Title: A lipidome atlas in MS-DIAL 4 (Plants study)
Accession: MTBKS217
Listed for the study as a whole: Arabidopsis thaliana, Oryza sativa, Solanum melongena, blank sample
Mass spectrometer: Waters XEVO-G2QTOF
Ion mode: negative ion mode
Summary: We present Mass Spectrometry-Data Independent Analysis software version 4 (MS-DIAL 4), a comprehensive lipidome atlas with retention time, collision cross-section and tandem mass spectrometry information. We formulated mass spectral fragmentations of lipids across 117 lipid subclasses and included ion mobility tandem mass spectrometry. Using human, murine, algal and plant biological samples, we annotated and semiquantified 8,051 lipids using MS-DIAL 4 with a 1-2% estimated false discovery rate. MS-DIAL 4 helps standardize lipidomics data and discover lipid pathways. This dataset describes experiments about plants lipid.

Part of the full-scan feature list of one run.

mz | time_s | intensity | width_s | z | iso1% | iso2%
159.892 | 461 | 2.4e2 | 2 | - | - | -
952.528 | 461 | 4.6e2 | 2 | 1 | 50 | 48
691.436 | 461 | 2.9e2 | 9 | - | - | -
545.484 | 461 | 4.0e2 | 1 | - | - | -
670.460 | 461 | 2.9e2 | 2 | - | - | -
669.451 | 462 | 6.2e2 | 2 | - | - | -
547.546 | 462 | 4.1e2 | 1 | - | - | -
119.947 | 462 | 3.1e2 | 2 | - | - | -
221.846 | 462 | 3.0e2 | 2 | - | - | -
102.933 | 462 | 2.9e2 | 3 | - | - | -
625.554 | 462 | 5.5e2 | 3 | - | - | -
195.815 | 462 | 4.6e2 | 2 | - | - | -
652.580 | 462 | 3.2e2 | 4 | - | - | -
107.027 | 462 | 4.0e2 | 1 | - | - | -
951.512 | 462 | 4.0e2 | 2 | - | - | -
257.817 | 462 | 3.7e2 | 2 | - | - | -
136.052 | 463 | 5.0e2 | 2 | - | - | -
651.576 | 463 | 5.8e2 | 3 | - | - | -
137.010 | 463 | 4.9e2 | 1 | - | - | -
122.031 | 463 | 2.7e2 | 2 | - | - | -
110.032 | 463 | 4.1e2 | 2 | - | - | -
134.034 | 463 | 3.8e2 | 2 | - | - | -
695.460 | 464 | 6.2e2 | 3 | - | - | -
110.044 | 464 | 4.3e2 | 2 | - | - | -
231.931 | 464 | 3.7e2 | 5 | - | - | -
824.550 | 464 | 3.1e2 | 3 | - | - | -
156.979 | 464 | 3.1e2 | 2 | - | - | -
536.440 | 464 | 2.8e2 | 3 | - | - | -
669.457 | 464 | 4.5e2 | 3 | - | - | -
142.884 | 464 | 3.8e2 | 2 | - | - | -
625.563 | 464 | 6.9e2 | 3 | - | - | -
101.932 | 464 | 4.4e2 | 2 | - | - | -
101.935 | 465 | 6.9e2 | 2 | - | - | -
144.925 | 465 | 3.9e2 | 1 | - | - | -
187.945 | 465 | 3.3e2 | 1 | - | - | -
195.810 | 465 | 3.1e2 | 3 | - | - | -
257.823 | 465 | 3.0e2 | 3 | - | - | -
110.037 | 465 | 5.3e2 | 2 | - | - | -
156.895 | 465 | 5.0e2 | 2 | - | - | -
626.558 | 465 | 2.9e2 | 5 | - | - | -
243.951 | 465 | 4.2e2 | 2 | - | - | -
144.879 | 466 | 5.8e2 | 2 | - | - | -
939.535 | 466 | 5.1e2 | 2 | - | - | -
938.542 | 466 | 4.7e2 | 3 | - | - | -
226.900 | 466 | 2.9e2 | 3 | - | - | -
196.886 | 466 | 2.8e2 | 1 | - | - | -
123.057 | 466 | 4.2e2 | 2 | - | - | -
221.843 | 466 | 3.7e2 | 2 | - | - | -
122.037 | 466 | 2.8e2 | 1 | - | - | -
231.936 | 467 | 4.9e2 | 5 | - | - | -
952.514 | 467 | 4.6e2 | 3 | - | - | -
201.954 | 467 | 4.8e2 | 2 | - | - | -
255.826 | 467 | 2.8e2 | 3 | - | - | -
144.883 | 467 | 4.1e2 | 1 | - | - | -
939.548 | 467 | 3.0e2 | 1 | - | - | -
746.612 | 467 | 2.8e2 | 1 | 1 | 33 | -
695.480 | 467 | 4.9e2 | 3 | - | - | -
127.054 | 467 | 3.5e2 | 1 | - | - | -
159.976 | 468 | 6.7e2 | 4 | - | - | -
937.541 | 468 | 5.2e2 | 4 | - | - | -
693.448 | 468 | 4.5e2 | 3 | - | - | -
951.529 | 468 | 4.0e2 | 1 | - | - | -
669.452 | 468 | 2.9e2 | 2 | - | - | -
136.049 | 468 | 5.4e2 | 2 | - | - | -
485.290 | 468 | 4.4e2 | 2 | - | - | -
231.930 | 468 | 5.1e2 | 3 | - | - | -
197.809 | 468 | 5.3e2 | 6 | - | - | -
696.471 | 468 | 3.5e2 | 4 | - | - | -
187.942 | 468 | 3.3e2 | 5 | - | - | -
148.049 | 468 | 2.8e2 | 3 | - | - | -
102.936 | 468 | 2.5e2 | 2 | - | - | -
937.528 | 469 | 4.6e2 | 2 | - | - | -
124.049 | 469 | 4.5e2 | 2 | - | - | -
150.063 | 469 | 2.5e2 | 2 | - | - | -
137.034 | 469 | 2.9e2 | 3 | - | - | -
127.050 | 469 | 3.9e2 | 4 | - | - | -
139.003 | 469 | 2.4e2 | 1 | - | - | -
148.052 | 470 | 3.3e2 | 7 | - | - | -
219.841 | 470 | 4.0e2 | 2 | - | - | -
144.881 | 470 | 5.7e2 | 11 | - | - | -
691.607 | 470 | 3.8e2 | 5 | 1 | 71 | -
695.473 | 471 | 6.3e2 | 5 | - | - | -
106.041 | 471 | 4.5e2 | 8 | - | - | -
134.035 | 471 | 3.8e2 | 5 | - | - | -
162.068 | 471 | 2.4e2 | 2 | - | - | -
164.043 | 471 | 2.3e2 | 3 | - | - | -
255.823 | 471 | 3.7e2 | 6 | - | - | -
150.068 | 471 | 2.4e2 | 4 | - | - | -
101.934 | 472 | 5.7e2 | 1 | - | - | -
951.510 | 472 | 4.1e2 | 2 | - | - | -
938.543 | 472 | 4.2e2 | 3 | - | - | -
160.893 | 472 | 3.7e2 | 2 | - | - | -
156.894 | 472 | 2.5e2 | 2 | - | - | -
156.978 | 472 | 3.9e2 | 2 | - | - | -
669.450 | 472 | 3.3e2 | 2 | - | - | -
201.958 | 473 | 2.7e2 | 4 | - | - | -
320.720 | 473 | 2.5e2 | 3 | - | - | -
257.821 | 473 | 3.7e2 | 3 | - | - | -
259.824 | 473 | 2.8e2 | 1 | - | - | -
224.901 | 473 | 3.1e2 | 2 | - | - | -
159.977 | 474 | 6.3e2 | 6 | - | - | -
146.967 | 474 | 4.3e2 | 4 | - | - | -
693.455 | 474 | 4.2e2 | 7 | - | - | -
187.942 | 474 | 3.1e2 | 8 | - | - | -
142.879 | 474 | 2.7e2 | 2 | - | - | -
581.559 | 475 | 2.7e2 | 3 | - | - | -
144.923 | 475 | 2.6e2 | 3 | - | - | -
507.519 | 475 | 2.4e2 | 5 | - | - | -
245.949 | 475 | 2.4e2 | 6 | - | - | -
231.932 | 476 | 5.0e2 | 4 | - | - | -
255.825 | 476 | 4.0e2 | 4 | - | - | -
747.614 | 477 | 6.1e2 | 4 | - | - | -
219.846 | 477 | 4.7e2 | 23 | - | - | -
112.981 | 477 | 3.1e2 | 2 | - | - | -
694.462 | 477 | 3.0e2 | 5 | - | - | -
137.013 | 477 | 2.3e2 | 4 | - | - | -
150.071 | 477 | 3.3e2 | 3 | - | - | -
142.883 | 478 | 3.5e2 | 6 | - | - | -
144.926 | 478 | 2.6e2 | 3 | - | - | -
1043.812 | 479 | 5.6e2 | 3 | 1 | 79 | -
671.463 | 479 | 4.6e2 | 3 | - | - | -
148.052 | 479 | 3.0e2 | 1 | - | - | -
937.532 | 479 | 5.5e2 | 8 | - | - | -
195.812 | 479 | 3.8e2 | 6 | - | - | -
322.718 | 479 | 3.2e2 | 5 | - | - | -
669.455 | 479 | 2.9e2 | 5 | - | - | -
106.038 | 479 | 4.8e2 | 3 | - | - | -
137.007 | 480 | 2.8e2 | 1 | - | - | -
136.054 | 480 | 3.8e2 | 3 | - | - | -
255.820 | 480 | 3.4e2 | 1 | - | - | -
144.923 | 480 | 2.9e2 | 1 | - | - | -
137.036 | 481 | 2.7e2 | 9 | - | - | -
112.986 | 481 | 2.3e2 | 4 | - | - | -
102.930 | 481 | 4.1e2 | 1 | - | - | -
199.803 | 481 | 3.2e2 | 2 | - | - | -
134.037 | 481 | 2.5e2 | 3 | - | - | -
697.485 | 481 | 2.7e2 | 2 | - | - | -
174.956 | 481 | 2.7e2 | 2 | - | - | -
142.881 | 482 | 4.1e2 | 2 | - | - | -
101.937 | 482 | 4.1e2 | 3 | - | - | -
937.544 | 482 | 3.9e2 | 6 | - | - | -
299.868 | 482 | 3.0e2 | 2 | - | - | -
671.464 | 482 | 3.0e2 | 2 | - | - | -
322.715 | 482 | 2.9e2 | 4 | - | - | -
110.039 | 482 | 2.8e2 | 5 | - | - | -
232.933 | 482 | 2.6e2 | 1 | - | - | -
137.013 | 482 | 2.3e2 | 2 | - | - | -
231.929 | 482 | 3.6e2 | 1 | - | - | -
938.550 | 483 | 6.2e2 | 2 | - | - | -
939.539 | 483 | 2.6e2 | 4 | - | - | -
124.051 | 483 | 5.2e2 | 3 | - | - | -
111.022 | 483 | 3.1e2 | 2 | - | - | -
144.918 | 483 | 3.2e2 | 1 | - | - | -
971.787 | 483 | 4.7e2 | 3 | - | - | -
142.883 | 484 | 4.6e2 | 8 | - | - | -
201.958 | 484 | 3.8e2 | 2 | - | - | -
377.270 | 484 | 3.1e2 | 4 | - | - | -
691.436 | 484 | 2.4e2 | 3 | - | - | -
672.473 | 484 | 2.4e2 | 1 | - | - | -
693.452 | 485 | 5.9e2 | 3 | - | - | -
127.051 | 485 | 3.6e2 | 3 | - | - | -
972.801 | 485 | 3.3e2 | 4 | - | - | -
148.051 | 485 | 3.2e2 | 5 | - | - | -
204.937 | 485 | 2.5e2 | 1 | - | - | -
144.927 | 485 | 3.3e2 | 4 | - | - | -
245.949 | 485 | 3.1e2 | 4 | - | - | -
156.983 | 485 | 2.3e2 | 7 | - | - | -
137.023 | 485 | 4.0e2 | 2 | - | - | -
257.820 | 486 | 4.5e2 | 7 | - | - | -
219.843 | 486 | 3.4e2 | 2 | - | - | -
122.038 | 486 | 2.4e2 | 3 | - | - | -
939.549 | 486 | 2.4e2 | 2 | - | - | -
669.457 | 486 | 3.5e2 | 3 | - | - | -
159.975 | 487 | 6.1e2 | 4 | - | - | -
695.468 | 487 | 5.5e2 | 3 | 1 | 46 | 23
115.920 | 487 | 2.9e2 | 4 | - | - | -
125.034 | 487 | 2.4e2 | 2 | - | - | -
144.881 | 487 | 4.4e2 | 5 | - | - | -
680.609 | 487 | 2.6e2 | 2 | - | - | -
219.847 | 488 | 3.5e2 | 3 | - | - | -
679.606 | 488 | 3.4e2 | 2 | - | - | -
112.984 | 488 | 3.3e2 | 1 | - | - | -
245.950 | 488 | 3.3e2 | 1 | - | - | -
130.042 | 488 | 2.5e2 | 7 | - | - | -
938.540 | 488 | 4.9e2 | 2 | - | - | -
156.980 | 488 | 3.1e2 | 3 | - | - | -
160.893 | 488 | 2.9e2 | 1 | - | - | -
197.809 | 488 | 5.0e2 | 6 | - | - | -
210.850 | 488 | 2.4e2 | 2 | - | - | -
159.978 | 488 | 6.0e2 | 4 | - | - | -
187.943 | 488 | 4.0e2 | 3 | - | - | -
575.582 | 488 | 3.8e2 | 5 | - | - | -
123.060 | 489 | 3.4e2 | 2 | - | - | -
116.928 | 489 | 2.4e2 | 5 | - | - | -
951.530 | 489 | 4.4e2 | 2 | - | - | -
679.614 | 489 | 4.1e2 | 2 | - | - | -
137.010 | 489 | 3.1e2 | 3 | - | - | -
231.932 | 489 | 4.5e2 | 8 | - | - | -
106.041 | 490 | 4.6e2 | 7 | - | - | -
107.025 | 490 | 2.7e2 | 4 | - | - | -
